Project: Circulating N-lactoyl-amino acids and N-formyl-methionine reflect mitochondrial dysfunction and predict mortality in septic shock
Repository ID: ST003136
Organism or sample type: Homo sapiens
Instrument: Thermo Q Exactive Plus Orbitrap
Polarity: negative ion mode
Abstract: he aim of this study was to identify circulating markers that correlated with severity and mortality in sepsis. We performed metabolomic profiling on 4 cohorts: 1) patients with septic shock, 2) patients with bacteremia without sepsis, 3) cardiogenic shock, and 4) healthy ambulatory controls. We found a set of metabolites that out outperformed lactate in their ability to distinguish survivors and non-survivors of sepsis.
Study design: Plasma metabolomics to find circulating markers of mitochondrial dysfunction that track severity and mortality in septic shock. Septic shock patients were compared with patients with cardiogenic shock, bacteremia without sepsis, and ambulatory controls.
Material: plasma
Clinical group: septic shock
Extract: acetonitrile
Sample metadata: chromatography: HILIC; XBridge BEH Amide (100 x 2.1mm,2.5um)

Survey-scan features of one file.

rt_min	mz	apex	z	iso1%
4.57	100.041	3.8e5	-	-
4.57	203.037	3.5e5	-	-
4.57	319.077	3.4e5	-	-
4.57	239.093	2.5e5	-	-
4.57	282.005	2.0e5	-	-
4.57	363.123	1.9e5	-	-
4.57	120.997	1.8e5	-	-
4.57	383.167	1.7e5	-	-
4.57	290.068	1.5e5	-	-
4.57	285.094	1.4e5	-	-
4.57	311.165	1.4e5	-	-
4.57	250.075	1.3e5	-	-
4.57	201.038	1.3e5	-	-
4.57	296.099	1.3e5	-	-
4.57	304.084	1.3e5	-	-
4.57	205.119	1.1e5	-	-
4.57	467.157	1.1e5	2	46
4.57	320.092	1.1e5	-	-
4.57	400.195	1.0e5	-	-
4.57	312.050	1.0e5	-	-
4.57	365.156	9.2e4	-	-
4.57	237.077	6.2e4	-	-
4.57	176.994	6.1e4	-	-
4.59	102.020	1.1e6	-	-
4.59	342.141	1.0e6	-	-
4.59	367.136	7.0e5	-	-
4.59	260.023	6.9e5	-	-
4.59	82.030	6.1e5	-	-
4.59	365.120	5.5e5	1	16
4.59	247.063	4.3e5	-	-
4.59	217.053	2.9e5	-	-
4.59	310.108	2.8e5	2	36
4.59	194.046	2.2e5	-	-
4.59	350.126	2.1e5	-	-
4.59	374.113	2.1e5	-	-
4.59	299.098	2.0e5	-	-
4.59	324.094	1.7e5	-	-
4.59	223.020	1.6e5	-	-
4.59	372.097	1.5e5	-	-
4.59	311.061	1.4e5	-	-
4.59	161.082	1.2e5	-	-
4.59	173.026	9.0e4	-	-
4.59	89.027	8.1e4	-	-
4.59	527.286	7.4e4	-	-
4.59	282.120	7.3e4	-	-
4.59	327.066	5.6e4	-	-
4.59	142.998	4.9e4	-	-
4.61	259.013	4.2e5	-	-
4.61	307.084	2.4e5	-	-
4.61	368.120	1.4e5	-	-
4.61	302.661	1.3e5	-	-
4.61	132.997	1.2e5	-	-
4.61	238.072	7.7e4	-	-
4.61	323.109	4.6e4	-	-
4.63	350.039	1.3e6	1	13
4.63	171.041	1.1e6	-	-
4.63	454.050	1.0e6	1	18
4.63	239.025	8.0e5	1	9
4.63	147.066	5.8e5	-	-
4.63	211.001	4.3e5	1	19
4.63	354.083	2.9e5	-	-
4.63	412.039	2.9e5	1	17
4.63	539.139	2.7e5	1	28
4.63	434.021	2.1e5	1	20
4.63	437.034	1.4e5	-	-
4.63	113.061	1.4e5	-	-
4.63	430.005	1.0e5	-	-
4.63	410.060	8.6e4	-	-
4.63	316.051	8.3e4	-	-
4.63	157.050	8.3e4	-	-
4.63	89.028	8.2e4	-	-
4.63	497.128	8.0e4	-	-
4.63	319.020	7.6e4	-	-
4.63	298.097	6.2e4	-	-
4.63	557.149	6.1e4	-	-
4.63	124.023	5.1e4	-	-
4.65	326.125	5.9e5	1	18
4.65	416.011	4.3e5	1	15
4.65	483.151	3.0e5	1	31
4.65	332.145	1.7e5	-	-
4.65	892.926	1.3e5	-	-
4.65	215.104	1.3e5	-	-
4.65	511.108	1.3e5	-	-
4.65	368.049	1.1e5	-	-
4.65	244.032	1.1e5	-	-
4.65	251.077	8.3e4	-	-
4.65	286.079	5.6e4	-	-
4.65	451.987	5.3e4	-	-
4.65	282.033	4.9e4	-	-
4.67	543.281	4.6e5	1	30
4.67	94.981	2.7e5	-	-
4.67	119.017	2.2e5	-	-
4.67	283.030	2.0e5	-	-
4.67	358.118	1.6e5	-	-
4.67	173.082	1.3e5	-	-
4.67	199.058	1.0e5	-	-
4.67	178.072	9.9e4	-	-
4.67	334.127	8.9e4	-	-
4.67	198.114	8.9e4	-	-
4.67	100.986	8.8e4	-	-
4.67	172.098	6.6e4	-	-
4.69	139.026	1.1e6	-	-
4.69	213.113	4.7e5	-	-
4.69	99.007	3.6e5	-	-
4.69	181.009	1.9e5	-	-
4.69	190.052	1.5e5	-	-
4.69	291.109	1.3e5	-	-
4.69	331.071	1.1e5	-	-
4.69	158.046	9.7e4	-	-
4.69	178.051	9.6e4	-	-
4.69	98.967	6.6e4	-	-
4.69	132.057	4.7e4	-	-
4.71	146.072	1.0e5	-	-
4.71	209.057	9.0e4	-	-
4.71	220.073	9.0e4	-	-
4.71	354.104	8.3e4	-	-
4.71	225.088	6.1e4	-	-
4.71	361.081	4.9e4	-	-
4.73	142.087	5.3e5	-	-
4.73	204.014	4.4e5	-	-
4.73	269.060	1.4e5	-	-
4.73	283.078	1.3e5	-	-
4.73	286.017	9.0e4	-	-
4.73	266.014	9.0e4	-	-
4.73	398.131	7.6e4	-	-
4.75	226.058	4.1e5	1	10
4.75	199.098	3.9e5	-	-
4.75	201.113	2.5e5	-	-
4.75	403.122	2.5e5	-	-
4.75	199.072	2.1e5	-	-
4.75	958.886	1.9e5	-	-
4.75	189.077	1.1e5	-	-
4.75	157.025	9.9e4	-	-
4.75	421.244	9.3e4	-	-
4.75	317.092	8.8e4	-	-
4.75	297.146	8.1e4	-	-
4.75	469.056	8.0e4	-	-
4.75	577.068	7.2e4	-	-
4.75	102.038	4.8e4	-	-
4.75	227.202	4.4e4	-	-
4.77	466.205	4.4e5	1	20
4.77	211.001	4.2e5	-	-
4.77	464.240	3.5e5	-	-
4.77	343.187	3.3e5	-	-
4.77	214.102	3.3e5	-	-
4.77	673.192	3.2e5	-	-
4.77	356.099	3.1e5	-	-
4.77	327.065	3.0e5	-	-
4.77	339.056	2.3e5	-	-
4.77	162.023	1.5e5	-	-
4.77	202.049	1.4e5	-	-
4.77	275.071	1.1e5	-	-
4.77	127.051	9.3e4	-	-
4.77	198.023	7.6e4	-	-
4.77	106.044	7.5e4	-	-
4.77	405.104	7.0e4	-	-
4.77	238.025	6.7e4	-	-
4.77	235.082	6.5e4	-	-
4.77	107.050	6.5e4	-	-
4.77	390.141	6.4e4	-	-
4.77	278.044	5.4e4	-	-
4.77	267.010	5.4e4	-	-
4.77	326.172	4.6e4	-	-
4.79	360.130	1.2e6	1	17
4.79	385.088	8.0e5	1	16
4.79	262.070	6.4e5	1	11
4.79	365.071	5.1e5	-	-
4.79	383.123	3.7e5	-	-
4.79	112.015	3.1e5	-	-
4.79	122.000	2.1e5	-	-
4.79	322.065	2.1e5	-	-
4.79	140.023	2.0e5	-	-
4.79	590.109	1.7e5	-	-
4.79	403.027	1.5e5	-	-
4.79	379.069	1.4e5	-	-
4.79	181.064	1.2e5	-	-
4.79	113.036	1.1e5	-	-
4.79	332.080	1.0e5	-	-
4.79	119.050	9.3e4	-	-
4.79	335.079	8.3e4	-	-
4.79	208.062	7.8e4	-	-
4.79	93.035	7.5e4	-	-
4.79	401.062	7.5e4	-	-
4.79	183.378	7.0e4	-	-
4.79	305.039	6.7e4	-	-
4.79	180.700	6.6e4	-	-
4.79	338.060	6.0e4	-	-
4.81	541.265	5.4e5	1	29
4.81	592.074	5.4e5	1	22
4.81	324.073	5.3e5	1	17
4.81	111.031	3.6e5	-	-
4.81	97.041	2.9e5	-	-
4.81	410.147	1.6e5	-	-
4.81	244.094	1.6e5	-	-
4.81	369.110	1.2e5	-	-
4.81	166.003	1.1e5	-	-
4.81	146.025	1.1e5	-	-
4.81	608.049	1.0e5	-	-
4.81	392.106	1.0e5	-	-
4.81	241.988	7.4e4	-	-
